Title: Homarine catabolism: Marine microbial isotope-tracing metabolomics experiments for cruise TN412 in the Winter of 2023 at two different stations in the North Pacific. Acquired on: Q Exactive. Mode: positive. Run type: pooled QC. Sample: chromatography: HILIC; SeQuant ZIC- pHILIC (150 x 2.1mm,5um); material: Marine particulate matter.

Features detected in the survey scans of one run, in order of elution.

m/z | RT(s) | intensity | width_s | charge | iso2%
248.170 | 623 | 3.1e4 | 16 | - | -
111.067 | 623 | 3.1e4 | 5 | - | -
112.087 | 624 | 2.6e5 | 4 | - | -
97.077 | 624 | 1.7e5 | 4 | - | -
140.082 | 624 | 1.7e5 | 4 | - | -
137.082 | 624 | 1.4e5 | 6 | - | -
161.092 | 624 | 9.8e4 | 12 | - | -
157.939 | 624 | 8.6e4 | 27 | - | -
151.083 | 624 | 6.9e4 | 12 | - | -
261.145 | 624 | 3.7e4 | 14 | - | -
166.109 | 624 | 3.2e4 | 6 | - | -
95.050 | 626 | 8.5e4 | 17 | - | -
181.070 | 626 | 6.3e4 | 8 | - | -
313.814 | 626 | 4.4e4 | 22 | - | -
60.058 | 627 | 3.1e4 | 7 | - | -
148.097 | 628 | 1.1e5 | 10 | - | -
163.110 | 628 | 4.4e4 | 17 | - | -
105.045 | 628 | 3.4e4 | 24 | - | -
112.175 | 628 | 3.3e4 | 24 | - | -
94.546 | 629 | 8.0e4 | 18 | - | -
144.102 | 629 | 7.4e4 | 13 | - | -
84.064 | 629 | 3.4e4 | 48 | - | -
191.074 | 630 | 1.0e5 | 12 | - | -
100.040 | 630 | 8.5e4 | 15 | - | -
174.113 | 630 | 6.2e4 | 19 | - | -
159.077 | 630 | 4.3e4 | 8 | - | -
87.045 | 630 | 3.4e4 | 11 | - | -
73.066 | 630 | 3.4e4 | 26 | - | -
199.181 | 630 | 3.3e4 | 53 | - | -
109.102 | 630 | 3.2e4 | 30 | - | -
223.097 | 631 | 3.2e4 | 10 | - | -
157.026 | 632 | 3.8e4 | 8 | - | -
97.077 | 632 | 3.2e5 | 4 | - | -
110.072 | 632 | 3.1e5 | 4 | - | -
140.082 | 632 | 2.5e5 | 6 | - | -
137.082 | 632 | 2.2e5 | 6 | - | -
122.072 | 632 | 1.9e5 | 4 | - | -
123.067 | 632 | 1.1e5 | 3 | - | -
111.092 | 632 | 7.9e4 | 6 | - | -
109.076 | 632 | 7.2e4 | 6 | - | -
206.103 | 632 | 5.7e4 | 8 | - | -
108.056 | 632 | 5.0e4 | 6 | - | -
197.103 | 632 | 4.3e4 | 11 | - | -
101.978 | 632 | 3.8e4 | 52 | - | -
142.010 | 632 | 3.2e4 | 7 | - | -
289.930 | 632 | 3.1e4 | 14 | - | -
182.094 | 633 | 2.1e5 | 10 | - | -
237.146 | 633 | 2.0e5 | 10 | - | -
182.060 | 633 | 1.0e5 | 11 | - | -
130.063 | 633 | 9.0e4 | 13 | - | -
201.052 | 633 | 8.6e4 | 9 | - | -
135.102 | 633 | 3.8e4 | 41 | - | -
262.146 | 633 | 3.5e4 | 8 | - | -
60.058 | 635 | 3.7e4 | 6 | - | -
178.123 | 637 | 1.0e5 | 29 | - | -
147.113 | 637 | 5.1e4 | 18 | - | -
133.061 | 637 | 3.9e4 | 7 | - | -
185.129 | 637 | 3.8e4 | 13 | - | -
250.129 | 637 | 3.3e4 | 6 | - | -
189.076 | 638 | 2.3e5 | 10 | 1 | -
93.022 | 638 | 5.4e4 | 16 | - | -
175.108 | 638 | 4.6e4 | 11 | - | -
112.051 | 639 | 4.5e4 | 9 | - | -
166.053 | 641 | 2.5e5 | 12 | - | -
165.058 | 641 | 1.0e5 | 13 | - | -
95.050 | 641 | 7.8e4 | 5 | - | -
223.064 | 641 | 6.2e4 | 9 | - | -
125.038 | 642 | 2.5e5 | 7 | - | -
718.022 | 642 | 2.5e5 | 48 | - | -
158.118 | 642 | 3.7e4 | 14 | - | -
85.029 | 643 | 1.0e5 | 5 | - | -
114.128 | 643 | 5.9e4 | 25 | - | -
149.027 | 643 | 4.2e4 | 12 | - | -
341.009 | 643 | 4.1e4 | 55 | - | -
153.139 | 644 | 2.9e4 | 8 | - | -
300.165 | 644 | 5.7e4 | 12 | - | -
193.090 | 645 | 8.8e4 | 10 | - | -
228.232 | 645 | 3.3e4 | 37 | - | -
277.090 | 646 | 3.0e5 | 12 | 1 | -
102.067 | 646 | 2.3e5 | 6 | - | -
140.082 | 646 | 2.1e5 | 4 | - | -
84.056 | 646 | 1.9e5 | 7 | - | -
110.072 | 646 | 1.6e5 | 7 | - | -
137.082 | 646 | 1.5e5 | 8 | - | -
117.066 | 646 | 1.3e5 | 5 | - | -
85.077 | 646 | 1.3e5 | 7 | - | -
122.072 | 646 | 1.2e5 | 7 | - | -
126.066 | 646 | 8.7e4 | 6 | - | -
89.072 | 646 | 8.2e4 | 4 | - | -
127.087 | 646 | 7.1e4 | 5 | - | -
103.087 | 646 | 6.4e4 | 10 | - | -
114.067 | 646 | 6.1e4 | 6 | - | -
138.055 | 646 | 5.7e4 | 7 | - | -
146.093 | 646 | 4.7e4 | 7 | - | -
142.061 | 646 | 4.6e4 | 13 | - | -
215.897 | 646 | 4.1e4 | 9 | - | -
206.103 | 646 | 3.5e4 | 6 | - | -
108.056 | 646 | 3.3e4 | 11 | - | -
83.536 | 646 | 3.2e4 | 8 | - | -
105.045 | 646 | 3.0e4 | 24 | - | -
97.029 | 647 | 2.6e5 | 12 | - | -
85.029 | 647 | 1.9e5 | 10 | - | -
95.050 | 647 | 9.3e4 | 6 | - | -
91.040 | 647 | 6.5e4 | 12 | - | -
724.014 | 647 | 4.8e4 | 44 | - | -
202.094 | 647 | 4.7e4 | 14 | - | -
313.054 | 647 | 3.6e4 | 14 | - | -
93.055 | 648 | 2.3e5 | 12 | - | -
195.077 | 648 | 2.2e5 | 10 | - | -
203.097 | 648 | 1.7e5 | 12 | - | -
176.092 | 648 | 1.3e5 | 8 | - | -
127.039 | 648 | 7.2e4 | 13 | - | -
189.124 | 648 | 5.9e4 | 14 | - | -
75.045 | 648 | 4.0e4 | 13 | - | -
552.561 | 648 | 3.5e4 | 7 | - | -
131.070 | 648 | 3.4e4 | 9 | - | -
112.051 | 648 | 3.2e4 | 14 | - | -
163.060 | 649 | 2.2e5 | 12 | - | -
720.020 | 649 | 2.0e5 | 56 | - | -
722.017 | 649 | 1.4e5 | 50 | - | -
343.006 | 649 | 8.3e4 | 50 | - | -
200.962 | 649 | 7.7e4 | 14 | - | -
123.067 | 649 | 6.2e4 | 6 | - | -
554.538 | 649 | 4.7e4 | 23 | - | -
138.066 | 649 | 4.6e4 | 6 | - | -
151.042 | 649 | 3.8e4 | 12 | - | -
202.109 | 649 | 3.4e4 | 5 | - | -
175.949 | 649 | 3.1e4 | 6 | - | -
145.050 | 650 | 9.8e4 | 13 | - | -
183.996 | 650 | 4.7e4 | 55 | - | -
100.051 | 650 | 4.6e4 | 7 | - | -
95.050 | 651 | 7.4e4 | 4 | - | -
210.076 | 652 | 5.1e4 | 9 | - | -
69.034 | 652 | 2.9e4 | 14 | - | -
714.029 | 653 | 1.1e5 | 37 | - | -
169.028 | 653 | 5.4e4 | 25 | - | -
183.087 | 654 | 9.2e4 | 11 | - | -
138.022 | 654 | 8.1e4 | 9 | - | -
502.016 | 654 | 3.4e4 | 34 | - | -
711.571 | 654 | 3.4e4 | 7 | - | -
124.044 | 655 | 1.7e5 | 20 | - | -
345.003 | 655 | 6.2e4 | 46 | - | -
392.288 | 655 | 4.1e4 | 8 | - | -
82.066 | 655 | 3.9e4 | 58 | - | -
174.988 | 656 | 4.0e4 | 43 | - | -
290.002 | 656 | 3.3e4 | 45 | - | -
506.010 | 656 | 3.0e4 | 36 | - | -
204.123 | 657 | 8.2e4 | 12 | - | -
115.123 | 657 | 6.2e4 | 40 | - | -
114.128 | 657 | 5.9e4 | 12 | - | -
147.077 | 657 | 3.8e4 | 9 | - | -
206.140 | 657 | 2.9e4 | 23 | - | -
265.177 | 658 | 6.2e4 | 21 | - | -
158.118 | 658 | 6.0e4 | 11 | - | -
712.033 | 659 | 3.4e4 | 21 | - | -
247.129 | 659 | 3.0e4 | 13 | - | -
195.069 | 660 | 3.0e5 | 11 | - | -
555.556 | 660 | 3.8e4 | 18 | - | -
715.545 | 660 | 3.8e4 | 8 | - | -
173.021 | 661 | 1.6e5 | 8 | - | -
417.555 | 661 | 1.4e5 | 20 | - | -
269.040 | 661 | 7.4e4 | 7 | - | -
140.011 | 661 | 6.9e4 | 10 | - | -
550.563 | 661 | 4.9e4 | 16 | - | -
184.968 | 661 | 3.5e4 | 18 | - | -
105.091 | 661 | 3.2e4 | 10 | - | -
289.139 | 662 | 2.8e5 | 10 | 1 | -
716.025 | 662 | 2.0e5 | 53 | - | -
95.050 | 662 | 9.2e4 | 13 | - | -
250.068 | 662 | 5.4e4 | 9 | - | -
305.004 | 662 | 5.2e4 | 10 | - | -
269.027 | 662 | 5.0e4 | 8 | - | -
579.560 | 662 | 5.0e4 | 19 | - | -
133.968 | 662 | 3.8e4 | 13 | - | -
823.067 | 662 | 3.5e4 | 6 | - | -
130.980 | 662 | 3.2e4 | 38 | - | -
603.066 | 663 | 1.5e5 | 21 | - | -
195.011 | 663 | 7.0e4 | 10 | - | -
98.061 | 663 | 4.2e4 | 13 | - | -
741.566 | 663 | 3.9e4 | 17 | - | -
112.087 | 663 | 3.8e4 | 5 | - | -
389.056 | 664 | 1.6e5 | 27 | - | -
172.991 | 664 | 1.4e5 | 41 | - | -
104.074 | 664 | 1.0e5 | 8 | - | -
71.038 | 664 | 1.0e5 | 18 | - | -
557.053 | 664 | 1.0e5 | 16 | - | -
134.081 | 664 | 8.9e4 | 7 | - | -
498.058 | 664 | 6.5e4 | 15 | - | -
363.553 | 664 | 6.1e4 | 18 | - | -
181.986 | 664 | 5.9e4 | 32 | - | -
181.999 | 664 | 5.6e4 | 37 | - | -
654.073 | 664 | 4.3e4 | 27 | - | -
738.570 | 664 | 3.8e4 | 12 | - | -
168.090 | 665 | 2.7e5 | 9 | - | -
162.076 | 665 | 2.3e5 | 11 | - | -
874.074 | 665 | 1.9e5 | 17 | - | -
167.093 | 665 | 1.1e5 | 7 | - | -
471.557 | 665 | 8.0e4 | 17 | - | -
164.077 | 665 | 6.8e4 | 6 | - | -
421.549 | 665 | 6.7e4 | 11 | - | -
313.546 | 665 | 6.2e4 | 12 | - | -
163.079 | 665 | 5.5e4 | 9 | - | -
504.013 | 665 | 5.3e4 | 35 | - | -
310.550 | 665 | 4.8e4 | 23 | - | -
93.022 | 665 | 4.7e4 | 20 | - | -
821.071 | 665 | 4.3e4 | 20 | - | -
160.023 | 665 | 3.1e4 | 10 | - | -
283.050 | 666 | 2.8e5 | 28 | - | -
872.077 | 666 | 1.6e5 | 18 | - | -
418.554 | 666 | 1.5e5 | 17 | - | -
656.070 | 666 | 1.4e5 | 22 | - | -
505.049 | 666 | 1.1e5 | 25 | - | -
168.096 | 666 | 1.0e5 | 7 | - | -
151.083 | 666 | 1.0e5 | 9 | - | -
712.568 | 666 | 9.1e4 | 14 | - | -
366.549 | 666 | 8.1e4 | 18 | - | -
553.559 | 666 | 7.3e4 | 12 | - | -
205.987 | 666 | 6.0e4 | 20 | - | -
167.087 | 666 | 5.8e4 | 9 | - | -
211.984 | 666 | 5.4e4 | 18 | - | -
122.085 | 666 | 4.4e4 | 9 | - | -
666.055 | 666 | 4.1e4 | 22 | - | -
740.567 | 666 | 3.7e4 | 21 | - | -
346.055 | 666 | 3.1e4 | 11 | - | -
605.063 | 667 | 3.0e5 | 18 | - | -
442.060 | 667 | 2.8e5 | 27 | 1 | -
658.067 | 667 | 2.4e5 | 23 | - | -
556.055 | 667 | 2.3e5 | 17 | - | -
495.063 | 667 | 2.2e5 | 22 | - | -
606.062 | 667 | 2.0e5 | 15 | - | -
339.048 | 667 | 1.6e5 | 22 | - | -
344.042 | 667 | 1.2e5 | 22 | - | -
720.056 | 667 | 1.0e5 | 24 | - | -
420.551 | 667 | 9.9e4 | 17 | - | -
312.547 | 667 | 9.8e4 | 19 | - | -
723.053 | 667 | 9.5e4 | 29 | - | -
367.547 | 667 | 7.2e4 | 13 | - | -
611.055 | 667 | 6.5e4 | 16 | - | -
551.561 | 667 | 6.3e4 | 15 | - | -
715.565 | 667 | 5.5e4 | 14 | - | -
189.123 | 667 | 5.1e4 | 17 | - | -
558.052 | 667 | 5.0e4 | 14 | - | -
525.559 | 667 | 4.8e4 | 15 | - | -
394.049 | 667 | 4.5e4 | 21 | - | -
368.546 | 667 | 4.2e4 | 10 | - | -
73.533 | 667 | 4.1e4 | 44 | - | -
390.055 | 667 | 4.0e4 | 17 | - | -
819.073 | 667 | 3.8e4 | 8 | - | -
276.155 | 667 | 3.3e4 | 8 | - | -
502.016 | 667 | 3.2e4 | 12 | - | -
172.007 | 667 | 3.1e4 | 27 | - | -
287.044 | 668 | 3.1e5 | 26 | - | -
450.048 | 668 | 2.5e5 | 19 | - | -
660.064 | 668 | 2.4e5 | 26 | - | -
170.994 | 668 | 1.9e5 | 41 | - | -
164.092 | 668 | 1.0e5 | 12 | - | -
95.050 | 668 | 9.5e4 | 12 | - | -
664.058 | 668 | 9.5e4 | 18 | - | -
311.549 | 668 | 9.2e4 | 22 | - | -
711.570 | 668 | 6.6e4 | 6 | - | -
91.543 | 668 | 5.5e4 | 28 | - | -
601.070 | 668 | 4.1e4 | 17 | - | -
213.094 | 668 | 3.6e4 | 5 | - | -
475.551 | 668 | 3.2e4 | 13 | - | -
879.065 | 668 | 3.2e4 | 6 | - | -
875.073 | 669 | 1.5e5 | 18 | - | -
447.052 | 669 | 1.4e5 | 23 | - | -
871.078 | 669 | 1.3e5 | 16 | - | -
365.550 | 669 | 1.1e5 | 19 | - | -
604.065 | 669 | 1.0e5 | 17 | - | -
472.556 | 669 | 9.6e4 | 18 | - | -
392.052 | 669 | 7.7e4 | 15 | - | -
153.984 | 669 | 7.5e4 | 46 | - | -
397.045 | 669 | 6.5e4 | 23 | - | -
870.079 | 669 | 6.2e4 | 23 | - | -
230.047 | 669 | 5.3e4 | 20 | - | -
578.561 | 669 | 4.9e4 | 9 | - | -
874.571 | 669 | 4.7e4 | 8 | - | -
739.568 | 669 | 4.3e4 | 11 | - | -
181.038 | 669 | 2.1e5 | 26 | - | -
395.048 | 669 | 2.0e5 | 25 | - | -
364.552 | 669 | 9.1e4 | 17 | - | -
337.051 | 669 | 8.6e4 | 21 | - | -
552.560 | 669 | 8.0e4 | 23 | - | -
473.554 | 669 | 7.8e4 | 14 | - | -
341.045 | 669 | 7.7e4 | 25 | - | -
170.958 | 669 | 6.6e4 | 48 | - | -
88.064 | 669 | 6.3e4 | 20 | - | -
97.089 | 669 | 5.7e4 | 26 | - | -
470.559 | 669 | 5.2e4 | 15 | - | -
524.560 | 669 | 4.0e4 | 15 | - | -
873.573 | 669 | 3.4e4 | 6 | - | -
142.004 | 669 | 3.1e4 | 54 | - | -
713.567 | 670 | 8.5e4 | 10 | - | -
549.065 | 670 | 8.4e4 | 16 | - | -
714.566 | 670 | 7.6e4 | 21 | - | -
526.558 | 670 | 5.2e4 | 16 | - | -
73.035 | 670 | 4.6e4 | 20 | - | -
474.553 | 670 | 4.2e4 | 10 | - | -
93.021 | 670 | 3.5e4 | 8 | - | -
550.064 | 671 | 3.1e5 | 24 | - | -
289.041 | 671 | 1.0e5 | 21 | - | -
416.556 | 671 | 7.4e4 | 14 | - | -
500.055 | 671 | 6.7e4 | 23 | - | -
174.995 | 671 | 6.6e4 | 21 | - | -
452.045 | 671 | 6.1e4 | 24 | - | -
232.044 | 671 | 5.8e4 | 15 | - | -
577.562 | 671 | 4.1e4 | 8 | - | -
548.066 | 671 | 3.7e4 | 19 | - | -
555.536 | 671 | 3.7e4 | 33 | - | -
128.983 | 671 | 3.4e4 | 51 | - | -
873.076 | 672 | 1.8e5 | 17 | - | -
876.071 | 672 | 1.3e5 | 21 | 1 | -
168.954 | 672 | 6.4e4 | 40 | - | -
207.984 | 672 | 6.4e4 | 33 | - | -
170.010 | 672 | 4.1e4 | 20 | - | -
662.061 | 673 | 2.1e5 | 22 | - | -
419.552 | 673 | 1.7e5 | 16 | - | -
198.011 | 673 | 1.7e5 | 44 | - | -
198.004 | 673 | 1.0e5 | 40 | - | -
183.034 | 673 | 7.9e4 | 22 | - | -
117.955 | 673 | 7.6e4 | 22 | - | -
348.149 | 673 | 7.2e4 | 14 | - | -
193.127 | 673 | 5.5e4 | 14 | - | -
200.008 | 673 | 5.3e4 | 40 | - | -
527.556 | 673 | 5.0e4 | 16 | - | -
502.051 | 673 | 3.9e4 | 20 | - | -
722.050 | 673 | 3.7e4 | 20 | - | -
725.050 | 673 | 3.2e4 | 8 | - | -
156.984 | 674 | 3.2e5 | 47 | - | -
166.957 | 674 | 1.5e5 | 36 | - | -
164.960 | 674 | 1.3e5 | 38 | - | -
158.981 | 674 | 1.2e5 | 32 | - | -
150.076 | 674 | 8.0e4 | 10 | - | -
183.984 | 674 | 7.7e4 | 23 | - | -
186.028 | 674 | 3.1e4 | 22 | - | -
156.978 | 675 | 1.1e5 | 47 | - | -
83.038 | 675 | 3.9e4 | 34 | - | -
132.984 | 675 | 3.9e4 | 28 | - | -
115.958 | 676 | 1.9e5 | 49 | - | -
209.987 | 676 | 6.9e4 | 34 | - | -
117.991 | 676 | 6.3e4 | 11 | - | -
134.100 | 676 | 6.1e4 | 8 | - | -
159.017 | 677 | 2.3e5 | 11 | - | -
253.142 | 677 | 2.0e5 | 11 | - | -
175.108 | 677 | 1.3e5 | 8 | - | -
99.980 | 677 | 1.2e5 | 11 | - | -
168.961 | 677 | 1.0e5 | 36 | - | -
173.092 | 677 | 1.0e5 | 7 | - | -
114.119 | 677 | 9.5e4 | 199 | - | -
157.939 | 677 | 8.0e4 | 9 | - | -
250.129 | 677 | 7.2e4 | 10 | - | -
275.135 | 677 | 5.4e4 | 16 | - | -
145.001 | 677 | 5.3e4 | 8 | - | -
184.030 | 678 | 3.1e5 | 28 | - | -
104.107 | 678 | 2.2e5 | 9 | - | -
96.089 | 678 | 2.0e5 | 288 | - | -
180.105 | 678 | 1.6e5 | 9 | - | -
179.102 | 678 | 1.5e5 | 8 | - | -
91.055 | 678 | 1.4e5 | 45 | - | -
130.086 | 678 | 1.3e5 | 9 | - | -
198.097 | 678 | 1.2e5 | 5 | - | -
198.965 | 678 | 1.1e5 | 8 | - | -
102.055 | 678 | 1.1e5 | 8 | - | -
200.962 | 678 | 9.3e4 | 8 | - | -
294.885 | 678 | 9.1e4 | 4 | - | -
161.014 | 678 | 8.5e4 | 42 | - | -
289.929 | 678 | 8.0e4 | 5 | - | -
313.814 | 678 | 6.4e4 | 5 | - | -
101.108 | 678 | 6.3e4 | 17 | - | -
60.058 | 678 | 5.2e4 | 13 | - | -
191.074 | 678 | 4.5e4 | 13 | - | -
251.108 | 678 | 3.3e4 | 7 | - | -
252.904 | 678 | 3.2e4 | 12 | - | -
161.092 | 679 | 1.3e5 | 8 | - | -
311.817 | 679 | 9.9e4 | 4 | - | -
296.882 | 679 | 6.9e4 | 4 | - | -
174.087 | 679 | 6.8e4 | 12 | - | -
204.054 | 679 | 5.0e4 | 8 | - | -
160.097 | 679 | 4.0e4 | 12 | - | -
219.048 | 679 | 3.0e4 | 13 | - | -
178.098 | 680 | 9.5e4 | 10 | - | -
191.103 | 680 | 7.6e4 | 9 | - | -
176.868 | 680 | 7.1e4 | 6 | - | -
241.155 | 680 | 6.0e4 | 78 | - | -
158.081 | 680 | 4.5e4 | 13 | - | -
174.113 | 680 | 3.7e4 | 10 | - | -
136.087 | 681 | 3.1e5 | 7 | - | -
113.071 | 681 | 3.1e5 | 4 | - | -
84.056 | 681 | 3.0e5 | 4 | - | -
123.067 | 681 | 3.0e5 | 5 | - | -
236.149 | 681 | 3.0e5 | 4 | - | -
126.066 | 681 | 2.9e5 | 5 | - | -
87.092 | 681 | 2.4e5 | 4 | - | -
95.061 | 681 | 2.3e5 | 4 | - | -
125.071 | 681 | 2.3e5 | 4 | - | -
85.077 | 681 | 2.2e5 | 4 | - | -
128.082 | 681 | 2.1e5 | 6 | - | -
149.082 | 681 | 2.1e5 | 5 | - | -
138.066 | 681 | 1.9e5 | 5 | - | -
